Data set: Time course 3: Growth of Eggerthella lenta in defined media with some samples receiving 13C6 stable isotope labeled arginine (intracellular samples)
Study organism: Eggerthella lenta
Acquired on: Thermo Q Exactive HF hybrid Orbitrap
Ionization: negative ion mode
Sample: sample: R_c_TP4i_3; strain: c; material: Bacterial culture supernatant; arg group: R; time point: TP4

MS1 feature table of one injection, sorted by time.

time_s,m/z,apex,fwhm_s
303,189.8090,1.8e4,13
303,125.8991,1.3e4,29
303,159.8788,1.2e4,16
303,114.9899,1.1e4,27
304,89.0245,1.6e5,10
304,336.8590,1.4e5,76
304,130.0510,1.4e5,6
304,118.0510,1.3e5,82
304,123.9020,4.8e4,51
304,156.0303,1.7e4,72
304,343.8205,1.4e4,72
305,75.0088,4.8e4,9
305,98.9069,3.6e4,136
305,187.9078,3.3e4,14
305,190.9760,3.2e4,26
305,214.9369,3.0e4,15
305,212.1308,2.3e4,16
305,387.8431,2.2e4,21
305,236.9009,2.0e4,41
305,214.8682,1.8e4,31
305,482.7900,1.8e4,55
305,162.0231,1.8e4,11
305,187.8511,1.6e4,74
305,176.9493,1.6e4,5
305,248.9340,1.4e4,7
305,128.0619,1.3e4,66
305,146.9318,1.2e4,4
305,190.9181,1.4e4,17
305,194.1035,1.2e4,4
306,282.9145,1.3e4,6
306,328.8284,1.3e4,50
307,91.0194,5.8e4,15
307,140.9861,5.3e4,4
307,189.9054,1.9e4,19
307,231.8711,1.1e4,21
308,153.9000,7.1e4,84
308,263.8897,1.1e4,54
309,87.0088,5.1e4,19
309,236.1142,1.9e4,3
309,195.8946,1.9e4,53
309,205.8399,1.3e4,16
309,199.8869,8.4e4,88
309,124.9840,4.1e4,23
309,297.8274,1.9e4,16
309,207.0512,1.5e4,42
312,100.9050,1.2e4,10
312,155.8971,2.2e4,69
313,130.0510,1.4e5,7
313,124.9840,6.2e4,6
313,214.8250,1.8e4,13
313,134.8944,1.1e4,34
314,190.9787,2.2e4,7
314,212.1341,2.0e4,10
314,214.9402,1.9e4,10
314,117.0421,1.1e4,22
315,187.8711,1.7e4,13
316,130.0509,1.4e5,3
316,190.8808,2.4e4,20
316,229.8743,2.4e4,32
316,146.9062,1.8e4,15
316,189.8103,1.8e4,25
316,179.9028,1.4e4,23
317,141.0306,3.4e4,49
317,148.0438,2.9e4,53
317,161.0456,2.4e4,40
317,187.9106,2.4e4,12
317,189.9082,1.6e4,7
317,128.0376,1.4e4,17
317,163.9083,1.2e4,34
317,375.8160,1.2e4,37
317,117.0435,1.2e4,5
319,116.9286,1.7e5,17
319,90.9882,5.7e4,16
319,187.8144,2.9e4,21
319,326.8302,2.8e4,57
319,274.1122,1.2e4,11
320,130.0510,1.5e5,11
320,111.0200,1.3e5,40
320,118.0510,1.1e5,6
320,212.0185,2.3e4,25
320,112.9638,2.2e4,18
320,91.0003,2.1e4,25
320,133.0507,1.7e4,21
321,89.0245,1.5e5,11
321,124.9840,8.3e4,9
321,135.0107,4.5e4,34
321,146.9327,1.7e4,10
321,190.9385,1.1e4,6
321,170.9969,3.5e4,5
321,384.8463,1.9e4,108
321,385.8452,1.9e4,79
321,143.0543,1.4e4,110
321,128.0089,1.2e4,31
323,187.9075,2.7e4,21
325,189.8542,2.2e4,13
325,128.0618,1.2e4,24
326,111.0200,1.2e5,8
326,100.9050,1.2e4,14
327,187.8161,2.0e4,7
327,189.8121,1.3e4,5
